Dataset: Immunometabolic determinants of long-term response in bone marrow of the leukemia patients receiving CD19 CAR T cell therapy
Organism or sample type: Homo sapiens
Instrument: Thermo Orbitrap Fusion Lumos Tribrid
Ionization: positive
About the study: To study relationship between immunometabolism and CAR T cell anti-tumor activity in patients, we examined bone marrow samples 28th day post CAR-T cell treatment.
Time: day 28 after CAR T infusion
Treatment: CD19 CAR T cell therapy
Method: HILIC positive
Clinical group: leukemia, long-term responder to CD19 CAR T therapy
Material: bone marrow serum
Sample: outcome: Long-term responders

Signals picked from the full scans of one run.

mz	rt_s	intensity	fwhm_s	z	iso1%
166.0532	507	6.9e5	5	-	-
221.0187	508	1.6e6	3	-	-
110.0713	508	1.3e6	3	-	-
296.0662	508	1.1e6	3	-	-
180.0768	508	8.2e5	3	-	-
189.1235	508	7.7e5	3	-	-
264.1191	508	4.9e5	3	-	-
95.0604	508	4.8e5	5	-	-
537.1947	508	4.7e5	3	-	-
188.0352	508	4.1e5	3	-	-
152.0819	508	3.3e5	4	-	-
179.0927	508	3.0e5	4	-	-
198.1006	508	1.5e5	4	-	-
184.0733	508	9.1e5	2	-	-
226.0841	508	3.2e5	2	-	-
515.2125	508	3.2e5	2	-	-
124.9998	508	2.7e5	2	-	-
148.0733	509	1.8e6	4	-	-
102.0549	509	1.3e6	4	-	-
293.1457	509	1.0e6	3	-	-
80.0495	509	9.0e5	4	-	-
331.0926	509	6.8e5	6	-	-
178.2873	509	3.2e5	3	-	-
112.0393	509	2.1e5	3	-	-
85.0414	509	1.7e5	4	-	-
205.1295	509	1.6e5	2	-	-
131.0468	510	6.7e5	4	-	-
79.0416	510	3.2e5	4	-	-
349.0653	510	2.9e5	5	-	-
85.0284	510	2.8e5	4	-	-
453.2459	510	2.1e5	4	-	-
477.1612	510	1.8e5	5	-	-
315.1277	510	1.6e6	5	1	11
475.2274	510	2.0e5	5	-	-
170.0553	511	1.7e5	6	-	-
252.0956	511	1.6e5	5	-	-
337.1095	511	1.7e6	6	1	10
185.0324	511	3.9e5	7	-	-
371.0470	511	3.4e5	7	-	-
505.1605	511	2.3e5	6	-	-
295.1289	511	1.8e5	3	-	-
212.1006	512	1.4e6	3	1	6
527.1421	512	9.8e5	4	1	16
190.1187	512	7.6e5	3	-	-
353.0745	512	3.0e5	8	-	-
157.1699	512	2.0e5	16	-	-
173.0921	512	1.9e5	3	-	-
84.0808	512	1.7e5	5	-	-
207.0142	512	1.6e5	9	-	-
175.0826	512	4.8e5	3	-	-
83.0604	513	1.1e6	5	-	-
88.0393	513	3.9e5	8	-	-
336.1918	513	1.6e5	6	-	-
74.0964	514	1.1e6	2	-	-
80.1310	514	1.0e6	8	-	-
106.0862	514	9.0e5	9	-	-
124.0869	514	5.2e5	2	1	10
664.3300	514	4.0e5	3	1	32
277.0383	514	2.1e5	4	-	-
150.0137	514	1.1e6	4	-	-
430.2951	514	6.8e5	3	1	26
318.0649	514	4.8e5	4	-	-
659.3745	514	4.6e5	3	1	39
412.2846	514	4.2e5	3	1	26
104.9923	515	1.4e6	6	-	-
302.1600	515	3.4e5	3	-	-
74.0964	516	1.1e6	2	-	-
345.0757	517	8.7e5	4	1	11
323.0940	517	2.6e5	4	-	-
229.1185	517	1.6e6	16	-	-
331.0602	517	1.5e6	3	1	8
87.0553	517	1.2e6	3	-	-
116.0342	517	5.6e5	4	-	-
499.1111	517	2.5e5	3	-	-
279.1010	517	2.4e5	2	-	-
303.0614	517	2.1e5	4	-	-
485.0953	518	3.1e5	3	-	-
343.0158	518	2.5e5	4	-	-
309.0783	518	2.2e5	3	-	-
354.0771	518	2.0e5	4	-	-
666.3178	518	1.9e5	2	-	-
321.0341	518	1.8e5	3	-	-
325.0432	518	1.7e5	3	-	-
365.1053	518	1.3e6	6	1	16
332.0953	518	5.1e5	4	1	12
310.1135	518	2.6e5	4	-	-
274.0922	518	2.0e5	4	-	-
158.1539	518	1.6e5	65	-	-
126.1365	519	1.5e6	28	-	-
104.9923	519	1.4e6	3	-	-
74.0964	519	1.2e6	9	-	-
213.9757	519	5.8e5	3	-	-
170.0118	519	4.3e5	4	-	-
375.0863	519	2.7e5	3	-	-
199.0689	519	2.6e5	4	-	-
216.0633	519	9.0e5	2	-	-
238.0453	519	7.6e5	2	-	-
116.0706	519	5.8e5	11	-	-
118.1226	519	4.2e5	11	-	-
260.0272	519	3.7e5	2	-	-
221.0510	519	2.2e5	3	-	-
214.0589	520	7.2e5	3	-	-
418.1287	520	2.7e5	2	-	-
352.1204	520	2.0e5	4	-	-
230.1219	520	1.7e5	14	-	-
113.0710	521	1.2e6	4	-	-
373.1807	521	7.9e5	3	1	14
153.0635	521	7.1e5	4	-	-
395.1627	521	6.7e5	2	1	12
414.3004	521	6.7e5	4	1	31
417.1447	521	5.9e5	3	-	-
115.0866	521	4.4e5	4	-	-
374.1023	521	4.3e5	4	-	-
70.0651	521	3.1e5	3	-	-
229.1296	521	2.9e5	3	-	-
150.0638	521	2.4e5	4	-	-
199.0822	521	2.4e5	4	-	-
114.0550	521	2.1e5	4	-	-
351.1987	521	2.0e5	2	-	-
388.1179	521	1.6e5	4	-	-
622.2915	521	7.6e5	2	1	29
627.2470	521	5.0e5	2	1	36
164.0918	521	1.7e5	3	-	-
264.1193	522	5.1e5	3	-	-
80.1310	522	9.6e5	5	-	-
106.0862	522	8.7e5	4	1	7
580.2612	522	1.8e5	2	-	-
247.1290	523	7.9e5	3	-	-
269.1109	523	2.9e5	3	-	-
186.9954	524	7.7e5	22	1	7
280.9544	524	3.8e5	16	-	-
268.9985	524	3.1e5	15	-	-
262.9817	524	3.0e5	16	-	-
311.1240	525	4.4e5	2	1	19
180.9785	525	3.6e5	18	-	-
578.2653	525	2.9e5	2	-	-
207.0976	525	2.2e5	4	-	-
583.2207	525	2.0e5	2	-	-
262.1287	525	1.8e5	2	-	-
80.1310	525	9.6e5	6	-	-
218.1250	525	2.7e5	2	-	-
276.1442	526	1.2e6	3	1	12
212.0046	526	3.3e5	3	-	-
128.9535	526	2.6e5	6	-	-
384.1151	526	1.7e5	3	-	-
104.9923	527	1.7e6	15	-	-
420.1114	528	3.2e5	3	-	-
380.1187	528	2.1e5	3	-	-
398.1294	528	1.7e5	3	-	-
106.0862	528	1.1e6	2	-	-
84.0444	528	5.3e5	3	-	-
279.6862	528	1.6e5	5	-	-
189.0870	529	1.8e6	3	-	-
168.9848	529	2.8e5	5	-	-
315.0541	529	1.8e5	5	-	-
147.0029	529	9.8e5	4	-	-
118.0862	529	8.4e5	41	1	7
402.9602	529	4.9e5	4	1	14
122.0812	529	4.5e5	21	-	-
271.0166	529	4.3e5	3	-	-
292.9987	529	2.5e5	4	-	-
103.0130	529	2.4e5	4	-	-
190.9928	529	2.3e5	4	-	-
380.9781	529	2.1e5	4	-	-
217.1547	529	2.1e5	4	-	-
250.1779	529	2.0e5	24	-	-
358.9963	529	1.9e5	4	-	-
220.1081	530	2.1e5	13	-	-
296.2422	530	1.2e6	4	1	15
74.0965	530	1.1e6	3	1	6
80.1310	530	9.7e5	9	-	-
288.1920	530	2.4e5	3	-	-
88.0757	530	2.2e5	40	-	-
151.0965	531	5.3e5	57	-	-
241.0234	531	2.8e5	13	-	-
318.2241	531	1.8e5	4	-	-
227.1141	531	1.7e5	9	-	-
172.0717	531	1.6e5	2	-	-
125.1073	532	9.4e5	28	-	-
124.0869	532	6.3e5	7	-	-
118.1226	532	4.0e5	21	-	-
194.1175	532	3.4e5	68	-	-
363.0276	532	2.2e5	4	-	-
175.0534	532	2.1e5	29	-	-
202.9942	532	2.4e5	33	-	-
236.9983	532	1.8e5	15	-	-
140.0019	533	1.4e6	20	1	5
139.9879	533	7.1e5	19	1	6
122.0811	533	4.3e5	5	-	-
175.9853	533	2.3e5	38	-	-
455.0387	533	2.2e5	3	-	-
380.1189	533	1.7e5	2	-	-
133.0607	534	1.9e6	3	1	4
222.0796	534	8.0e5	2	-	-
282.2264	534	7.8e5	3	-	-
233.1135	534	5.6e5	2	-	-
248.1130	534	5.3e5	2	-	-
180.0867	534	3.5e5	2	-	-
76.0393	534	2.0e5	2	-	-
255.0647	534	1.8e5	3	-	-
255.0954	534	1.8e5	2	-	-
241.1296	534	2.5e5	3	-	-
216.1706	534	1.8e5	4	-	-
139.9878	535	7.2e5	5	1	6
95.0603	535	4.1e5	4	-	-
287.2443	535	3.6e5	5	-	-
93.0447	535	3.0e5	3	-	-
261.1446	536	3.0e5	3	-	-
175.0713	536	1.1e6	3	1	6
383.0413	536	8.5e5	2	-	-
124.0869	536	8.2e5	9	-	-
125.1073	536	7.9e5	4	-	-
214.0062	536	7.2e5	3	-	-
157.0737	536	4.8e5	12	-	-
369.0755	536	2.4e5	6	-	-
227.0338	536	2.3e5	5	-	-
178.2867	536	1.6e5	4	-	-
83.0603	537	1.6e6	17	1	5
361.0594	537	1.5e6	2	1	11
339.0773	537	6.5e5	2	-	-
351.0332	537	6.5e5	2	-	-
333.0606	537	6.5e5	3	-	-
359.0495	537	5.8e5	3	-	-
108.0555	537	5.4e5	3	-	-
373.0151	537	5.1e5	2	-	-
381.0314	537	4.9e5	3	-	-
355.0423	537	3.0e5	2	-	-
169.0583	537	2.7e5	2	-	-
264.0012	537	2.3e5	3	-	-
353.0287	537	2.3e5	2	-	-
80.0494	537	2.1e5	3	-	-
149.0575	537	1.9e5	2	-	-
383.0269	537	1.8e5	3	-	-
131.0338	537	1.8e5	3	-	-
202.1550	537	1.7e5	3	-	-
172.1079	537	2.5e5	4	-	-
361.0452	537	2.2e5	3	-	-
241.0489	537	1.8e5	2	-	-
82.0525	537	1.7e5	13	-	-
140.0018	538	1.3e6	4	-	-
162.0760	539	1.4e6	3	-	-
418.1930	539	1.0e6	2	-	-
440.1748	539	9.4e5	2	-	-
158.1286	539	8.0e5	6	-	-
238.0921	539	6.2e5	2	-	-
81.0447	539	5.5e5	13	-	-
225.1323	539	5.2e5	5	-	-
204.1473	539	4.0e5	6	-	-
260.0740	539	3.7e5	2	-	-
144.0655	539	3.5e5	3	-	-
282.0558	539	2.4e5	2	-	-
106.0498	539	2.2e5	2	-	-
155.1292	539	1.9e5	7	-	-
126.1364	540	1.3e6	7	-	-
389.0478	540	1.6e5	6	-	-
200.0406	541	1.1e6	7	1	7
139.9878	541	7.0e5	3	-	-
180.9784	541	3.4e5	12	-	-
274.0131	541	1.4e6	13	1	9
140.0018	541	1.4e6	3	1	5
104.9922	541	1.2e6	7	-	-
219.0976	541	1.2e6	2	1	7
108.0556	541	8.4e5	8	-	-
176.0666	541	7.0e5	2	-	-
293.9997	541	6.3e5	11	1	11
241.0795	541	3.6e5	2	-	-
280.9542	541	3.3e5	10	-	-
216.1454	541	2.8e5	3	-	-
367.0657	541	2.4e5	8	-	-
286.0334	541	2.4e5	23	-	-
262.9816	541	2.1e5	10	-	-
198.9512	541	2.0e5	12	-	-
192.0743	541	1.6e5	12	-	-
331.2089	542	1.4e6	4	1	13
134.0446	543	1.1e6	2	1	6
260.1969	543	6.5e5	4	-	-
190.0822	543	1.6e5	2	-	-
178.0087	543	9.4e5	4	-	-
125.1073	543	7.5e5	11	-	-
139.9879	543	6.7e5	5	-	-
173.0785	543	5.7e5	38	-	-
359.0072	543	3.9e5	4	-	-
376.9931	543	3.3e5	4	-	-
345.0339	543	3.1e5	4	-	-
88.0393	543	2.6e5	4	-	-
367.0158	543	2.5e5	4	-	-
297.9676	543	2.4e5	4	-	-
156.0862	543	2.4e5	8	-	-
202.1550	543	2.1e5	4	-	-
116.0342	543	1.9e5	3	-	-
199.9906	543	1.8e5	5	-	-
333.0282	543	1.7e5	2	-	-
355.0113	544	1.2e6	4	1	11
80.1309	544	9.1e5	8	-	-
171.1492	544	4.5e5	6	-	-
156.0802	544	3.1e5	12	-	-
273.0211	544	2.8e5	16	-	-
467.1771	544	5.0e5	2	-	-
126.1364	545	1.4e6	3	-	-
130.0862	545	8.2e5	2	-	-
249.1082	545	8.0e5	2	-	-
170.1288	545	4.1e5	4	-	-
232.1033	545	2.7e5	3	-	-
171.1128	545	2.3e5	4	-	-
327.2508	545	1.7e5	46	-	-
309.9736	545	1.6e5	10	-	-
210.1213	546	1.3e6	3	1	8
189.1349	546	1.1e6	3	-	-
84.0807	546	9.2e5	3	1	7
614.7815	546	4.2e5	2	2	67
142.9481	546	3.7e5	9	-	-
346.0094	546	3.6e5	5	-	-
140.1182	546	2.9e5	4	-	-
350.0155	546	2.3e5	2	-	-
260.0531	546	2.2e5	2	-	-
140.0019	546	1.3e6	5	-	-
108.0556	546	6.7e5	5	-	-
260.1606	547	4.8e5	3	-	-
250.1779	547	1.9e5	10	-	-
139.0866	547	1.8e5	3	-	-
156.1131	547	5.4e5	3	-	-
410.2123	547	3.1e5	3	-	-
157.0971	547	3.1e5	3	-	-
266.1729	547	2.0e5	10	-	-
274.0922	548	5.6e5	3	-	-
139.9879	548	5.3e5	12	-	-
196.1057	548	4.5e5	3	-	-
357.2496	548	3.8e5	3	1	18
675.8173	548	3.2e5	2	-	-
292.1029	548	2.3e5	2	-	-
227.0640	548	8.5e5	3	-	-
116.0706	548	5.5e5	18	-	-
246.1813	548	5.4e5	3	-	-
249.0459	548	3.8e5	2	-	-
129.1022	548	3.0e5	17	-	-
527.1580	548	3.0e5	4	-	-
268.1028	548	1.9e5	2	-	-
210.9931	548	1.9e5	39	-	-
522.2026	548	1.8e5	4	-	-
140.0019	549	1.4e6	7	-	-
336.1402	549	2.7e5	2	-	-
226.1803	549	2.1e5	15	-	-
358.1222	549	1.8e5	2	-	-
288.1199	549	1.7e5	8	-	-
84.0808	550	9.5e5	6	-	-
98.0964	550	3.9e5	5	-	-
288.2535	550	2.3e5	17	-	-
191.0662	550	8.5e5	2	-	-
320.0831	551	4.5e5	2	-	-
235.0927	551	7.4e5	2	-	-
339.0792	552	5.8e5	2	-	-
445.2519	552	4.9e5	4	1	19
108.0556	552	4.5e5	9	-	-
374.1293	552	1.8e5	2	-	-
379.0846	552	1.6e5	2	-	-
126.1365	553	1.4e6	11	-	-
319.1250	553	1.3e6	2	-	-
80.1310	553	9.2e5	11	-	-
733.3309	553	8.5e5	2	2	83
341.1068	553	8.1e5	2	-	-
744.3220	553	3.1e5	2	2	54
233.1498	553	2.9e5	2	-	-
317.1821	554	9.2e5	2	1	14
246.1449	554	7.7e5	3	-	-
262.1035	554	5.4e5	2	-	-
247.1402	554	1.7e5	2	-	-
284.0853	554	1.6e5	4	-	-
304.0398	554	5.4e5	3	-	-
221.0770	554	3.0e5	2	-	-
191.1390	555	5.7e5	4	-	-
219.0829	555	4.9e5	2	-	-
386.1081	555	2.1e5	2	-	-
204.1343	555	1.9e5	4	-	-
157.1083	555	1.8e5	4	-	-
273.0871	555	1.8e5	4	-	-
291.0599	555	1.6e5	2	-	-
116.0706	555	1.7e6	4	-	-
158.0924	555	1.5e6	3	1	6
140.0019	555	1.3e6	5	-	-
179.0904	555	5.0e5	3	-	-
238.0381	555	2.0e5	2	-	-
317.0504	555	1.8e5	2	-	-
114.1025	555	1.7e5	3	-	-
133.0971	555	1.7e5	7	-	-
148.1079	555	1.6e5	5	-	-
447.1980	556	6.0e5	2	-	-
295.0684	556	4.5e5	2	-	-
303.1664	556	4.2e5	3	-	-
112.0869	556	3.6e5	5	-	-
232.1294	556	2.7e5	3	-	-
145.1085	556	2.2e5	6	-	-
129.1022	557	1.1e6	2	1	8
106.0862	557	5.2e5	4	-	-
124.0869	557	3.9e5	5	-	-
322.0769	557	1.8e5	3	-	-
517.1589	557	1.7e5	3	-	-
489.1529	557	9.9e5	3	1	18
391.1857	557	8.8e5	4	1	14
146.0926	557	3.8e5	6	-	-
112.0756	557	3.0e5	6	-	-
